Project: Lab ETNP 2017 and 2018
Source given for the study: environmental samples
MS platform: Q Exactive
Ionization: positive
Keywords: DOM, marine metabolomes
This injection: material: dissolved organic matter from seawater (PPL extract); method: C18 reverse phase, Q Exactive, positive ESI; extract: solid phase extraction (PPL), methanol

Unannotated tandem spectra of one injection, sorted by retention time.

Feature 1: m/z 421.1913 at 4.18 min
(255.1377 30),(283.1335 34),(297.1486 33),(311.1637 33)
(339.1592 33),(343.1542 36),(357.1697 47),(385.1637 40)
(403.1792 62),(421.1902 100)

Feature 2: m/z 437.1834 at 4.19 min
(271.1332 20),(313.1435 31),(327.1587 20),(341.1384 25)
(355.1526 20),(359.1493 25),(373.1642 31),(401.1562 20)
(419.1670 37),(437.1891 100)

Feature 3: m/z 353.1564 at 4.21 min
(187.1117 58),(215.1065 62),(229.1227 64),(257.1170 64)
(275.1278 65),(289.1432 86),(307.1541 70),(317.1384 63)
(335.1494 100),(353.1589 73)

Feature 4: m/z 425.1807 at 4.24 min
(157.1008 58),(241.1230 62),(283.1326 62),(287.1281 60)
(301.1435 70),(329.1385 98),(347.1490 63),(361.1648 81)
(407.1666 71),(425.1841 100)

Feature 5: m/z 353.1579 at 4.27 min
(187.1117 60),(229.1224 83),(247.1330 67),(271.1329 59)
(275.1279 76),(289.1436 100),(307.1544 82),(317.1381 68)
(335.1487 98),(353.1571 85)

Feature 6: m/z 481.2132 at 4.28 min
(109.0650 91),(119.0854 92),(123.0804 100),(187.1115 90)
(241.1217 89),(339.1597 89),(371.1855 88),(399.1806 97)
(403.1770 87),(417.1899 91)

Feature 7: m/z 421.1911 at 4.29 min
(173.0959 19),(255.1382 20),(269.1527 21),(297.1487 25)
(343.1542 25),(357.1699 36),(375.1828 26),(385.1637 25)
(403.1758 46),(421.1882 100)

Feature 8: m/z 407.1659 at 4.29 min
(229.1223 49),(239.1431 56),(243.1374 54),(257.1181 52)
(285.1484 83),(313.1434 71),(327.1586 84),(345.1700 91)
(373.1646 82),(391.1774 100)

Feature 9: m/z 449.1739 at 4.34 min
(325.1427 53),(343.1539 48),(357.1707 50),(367.1927 50)
(371.1483 74),(385.2049 60),(403.1721 62),(413.2042 63)
(417.1535 54),(431.1624 100)

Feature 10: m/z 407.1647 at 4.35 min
(157.1011 14),(241.1222 18),(283.1330 18),(301.1432 16)
(329.1380 16),(343.1534 20),(343.1908 13),(361.1649 17)
(389.1563 26),(407.1680 100)

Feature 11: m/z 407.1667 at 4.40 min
(241.1223 12),(283.1329 15),(301.1436 14),(315.1583 14)
(329.1384 14),(343.1533 18),(361.1644 17),(389.1541 26)
(389.2055 12),(407.1685 100)

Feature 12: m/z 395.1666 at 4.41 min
(229.1224 35),(257.1170 33),(271.1333 48),(299.1280 37)
(313.1434 31),(317.1387 45),(331.1537 47),(359.1482 37)
(377.1591 55),(395.1686 100)

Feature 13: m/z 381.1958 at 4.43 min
(215.1069 74),(257.1173 64),(257.1538 68),(285.1483 70)
(303.1225 75),(303.1588 80),(317.1750 78),(345.1699 87)
(363.1427 72),(363.1803 100)

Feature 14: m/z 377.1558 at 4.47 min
(253.1220 13),(271.1330 18),(285.1486 13),(299.1279 17)
(313.1436 18),(313.1801 13),(331.1542 18),(359.1482 27)
(359.1867 18),(377.1578 100)

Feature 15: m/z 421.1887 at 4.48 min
(255.1378 18),(279.1378 16),(297.1488 18),(325.1433 19)
(339.1579 17),(343.1541 21),(357.1694 25),(385.1612 22)
(403.1736 35),(421.1849 100)

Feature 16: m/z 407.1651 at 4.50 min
(255.1382 13),(283.1333 17),(329.1381 16),(343.1536 17)
(343.1910 14),(361.1641 15),(371.1455 13),(389.1540 26)
(389.2047 16),(407.1686 100)

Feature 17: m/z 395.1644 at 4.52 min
(171.1169 68),(243.1379 65),(257.1174 61),(271.1331 63)
(285.1486 66),(299.1278 86),(317.1382 84),(331.1537 80)
(349.1651 70),(377.1596 100)

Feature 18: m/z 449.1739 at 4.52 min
(119.0853 8),(135.0804 9),(159.1167 7),(325.1427 7)
(343.1539 8),(385.2037 8),(413.2010 9),(431.1588 12)
(431.2190 10),(449.1786 100)

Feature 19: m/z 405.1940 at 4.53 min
(157.1013 20),(183.1169 22),(281.1484 19),(299.1271 19)
(299.1640 21),(327.1588 24),(341.1748 29),(369.1696 24)
(387.1818 43),(405.1917 100)

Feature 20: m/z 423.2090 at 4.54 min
(119.0857 72),(173.0956 73),(271.1314 72),(299.1625 91)
(327.1573 80),(345.1682 89),(359.1830 86),(387.1818 100)
(405.1430 87),(405.1979 95)

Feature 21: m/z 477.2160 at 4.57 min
(83.0494 19),(95.0854 22),(107.0856 23),(119.0854 21)
(123.0803 18),(173.0963 19),(187.1116 21),(335.1647 20)
(413.1945 24),(477.2147 100)

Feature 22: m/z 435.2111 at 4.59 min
(119.0856 33),(209.1325 29),(297.1476 30),(311.1637 44)
(339.1588 37),(357.1700 36),(371.1854 55),(399.1786 34)
(417.1937 64),(435.2080 100)

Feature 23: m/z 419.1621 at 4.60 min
(267.1376 6),(341.1425 7),(341.1739 8),(355.1910 8)
(373.2049 6),(383.1867 7),(387.1414 7),(401.1515 12)
(401.2021 12),(419.1669 100)

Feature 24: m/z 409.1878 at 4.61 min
(243.1381 54),(267.1382 53),(271.1334 63),(285.1484 71)
(313.1432 68),(331.1535 90),(345.1698 64),(363.1797 55)
(373.1636 61),(391.1738 100)

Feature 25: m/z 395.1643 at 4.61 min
(171.1168 62),(229.1226 68),(243.1382 70),(257.1168 66)
(271.1331 100),(299.1277 92),(317.1383 96),(331.1536 92)
(359.1842 65),(377.1543 91)

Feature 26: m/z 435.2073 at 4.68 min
(119.0856 30),(297.1493 30),(311.1636 31),(329.1745 32)
(339.1593 34),(357.1701 31),(371.1862 33),(399.1786 28)
(417.1911 52),(435.2071 100)

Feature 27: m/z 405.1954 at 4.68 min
(173.0957 16),(281.1532 19),(299.1638 18),(323.1641 16)
(327.1600 22),(341.1752 24),(359.1857 26),(369.1687 19)
(387.1810 33),(405.1913 100)

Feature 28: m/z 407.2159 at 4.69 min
(241.1223 91),(255.1377 96),(283.1323 86),(301.1434 84)
(329.1371 78),(343.1534 83),(371.1854 80),(375.1416 86)
(389.1534 100),(389.2014 93)

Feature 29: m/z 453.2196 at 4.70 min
(83.0493 84),(107.0856 100),(109.0649 94),(133.1011 93)
(159.1172 91),(173.0962 86),(357.1697 94),(403.1755 90)
(417.1890 94),(418.1908 86)

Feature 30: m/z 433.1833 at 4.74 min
(121.1013 9),(157.1013 8),(267.1382 8),(295.1692 9)
(313.1443 8),(355.1532 10),(369.2093 11),(397.2034 8)
(415.1694 15),(433.1890 100)

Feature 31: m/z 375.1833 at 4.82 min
(269.1534 17),(283.1694 17),(297.1488 14),(311.1643 18)
(315.1592 15),(329.1750 21),(339.1586 12),(357.1697 23)
(357.2117 11),(375.1797 100)

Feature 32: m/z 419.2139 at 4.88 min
(109.0651 58),(171.1166 49),(253.1227 68),(281.1528 52)
(295.1688 58),(341.1751 67),(355.1907 59),(383.1865 59)
(401.1557 51),(401.1989 100)

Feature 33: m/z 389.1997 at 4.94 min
(171.1169 15),(209.1322 15),(283.1693 18),(311.1642 24)
(325.1793 25),(329.1748 16),(343.1903 24),(353.1752 19)
(371.1866 38),(389.1965 100)

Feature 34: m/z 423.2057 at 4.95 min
(107.0858 66),(121.1012 65),(123.0804 61),(173.0958 70)
(327.1590 73),(345.1699 79),(359.1857 62),(373.1647 76)
(387.1813 77),(423.2053 100)

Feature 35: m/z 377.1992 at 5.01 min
(225.1280 39),(257.1537 43),(271.1339 43),(299.1638 66)
(313.1800 68),(331.1847 40),(341.1746 43),(359.1478 42)
(359.1859 89),(377.1959 100)

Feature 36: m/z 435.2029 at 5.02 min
(121.1012 66),(133.1013 75),(135.0804 60),(145.1012 62)
(255.1376 63),(325.1436 59),(357.1701 98),(371.1845 68)
(399.1766 75),(417.1877 100)

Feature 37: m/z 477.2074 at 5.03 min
(83.0491 74),(95.0492 92),(107.0856 95),(109.0647 78)
(119.0855 100),(121.1012 96),(157.1010 77),(159.1168 89)
(171.1172 87),(173.0965 88)

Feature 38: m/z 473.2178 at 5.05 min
(83.0493 100),(105.0700 71),(119.0853 81),(121.1012 72)
(123.0806 81),(145.1013 90),(147.0802 90),(171.1165 70)
(173.1324 71),(455.2023 95)

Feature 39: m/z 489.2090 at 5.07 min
(107.0857 12),(119.0854 11),(121.1008 9),(133.1013 12)
(135.0808 9),(145.1014 10),(159.1164 9),(171.1168 11)
(189.0905 9),(489.2142 100)

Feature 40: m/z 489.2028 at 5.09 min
(107.0858 8),(109.0647 9),(119.0856 11),(137.0954 8)
(149.0963 9),(157.1012 11),(159.1167 9),(161.0962 9)
(175.1114 8),(489.2101 100)

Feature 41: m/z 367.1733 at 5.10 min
(107.0856 67),(187.1118 65),(229.1226 71),(243.1377 75)
(271.1330 85),(289.1437 77),(307.1547 65),(332.1577 100)
(349.2003 59),(350.1671 70)

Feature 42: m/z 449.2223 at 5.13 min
(81.0701 30),(107.0855 35),(119.0857 39),(157.1012 29)
(173.1328 32),(371.1857 32),(413.1940 31),(417.1915 34)
(431.2074 47),(449.2236 100)

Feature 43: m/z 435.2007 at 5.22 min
(107.0858 16),(119.0855 20),(121.1016 16),(159.1168 15)
(311.1641 14),(339.1591 16),(357.1687 17),(399.1800 14)
(417.1829 22),(435.2061 100)

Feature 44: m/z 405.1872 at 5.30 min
(107.0854 13),(157.1011 14),(299.1649 13),(327.1603 14)
(369.1645 12),(369.2113 12),(373.1653 13),(387.1734 13)
(387.2217 17),(405.1902 100)

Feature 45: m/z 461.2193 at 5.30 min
(95.0492 12),(95.0855 15),(105.0699 12),(107.0856 13)
(119.0858 13),(121.1010 17),(133.1011 14),(161.0961 14)
(443.2024 16),(461.2238 100)

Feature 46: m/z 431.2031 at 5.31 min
(107.0855 86),(109.0648 88),(119.0856 93),(133.1011 87)
(145.1014 100),(157.1012 85),(173.0962 92),(367.1904 78)
(371.1855 78),(413.1947 88)

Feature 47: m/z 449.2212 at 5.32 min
(107.0856 83),(119.0854 100),(121.1013 83),(157.1016 70)
(171.1171 67),(225.1960 72),(269.1535 61),(353.1746 73)
(413.1941 62),(431.2050 79)

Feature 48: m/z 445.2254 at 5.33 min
(95.0856 19),(107.0854 20),(119.0854 22),(145.1012 21)
(157.1010 19),(171.1167 21),(367.1900 22),(409.2010 21)
(427.2094 30),(445.2268 100)

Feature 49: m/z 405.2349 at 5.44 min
(107.0854 77),(145.1011 98),(159.1165 86),(171.1169 100)
(197.1319 89),(281.1534 88),(327.1591 97),(373.1636 84)
(387.1792 76),(387.2218 99)

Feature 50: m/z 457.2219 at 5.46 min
(93.0700 58),(107.0855 100),(109.0648 63),(119.0856 56)
(121.1010 57),(123.0802 57),(131.0855 60),(145.1011 69)
(147.1167 57),(173.0962 62)

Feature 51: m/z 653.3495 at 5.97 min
(76.0644 5),(225.1105 11),(241.8607 7),(451.2296 16)
(519.3150 7),(653.3534 100)

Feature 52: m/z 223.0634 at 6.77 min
(149.0234 100),(177.0547 21),(223.0636 4)

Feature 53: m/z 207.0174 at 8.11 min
(115.9641 100),(116.9718 7),(133.9746 40),(156.9907 9)
(165.9910 8),(184.0015 14)

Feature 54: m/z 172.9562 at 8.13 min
(90.9032 28),(99.0032 13),(122.0192 71),(131.9298 22)
(132.0035 18),(145.0352 4),(149.9404 71),(150.0141 100)
(167.9509 7),(172.9564 6)
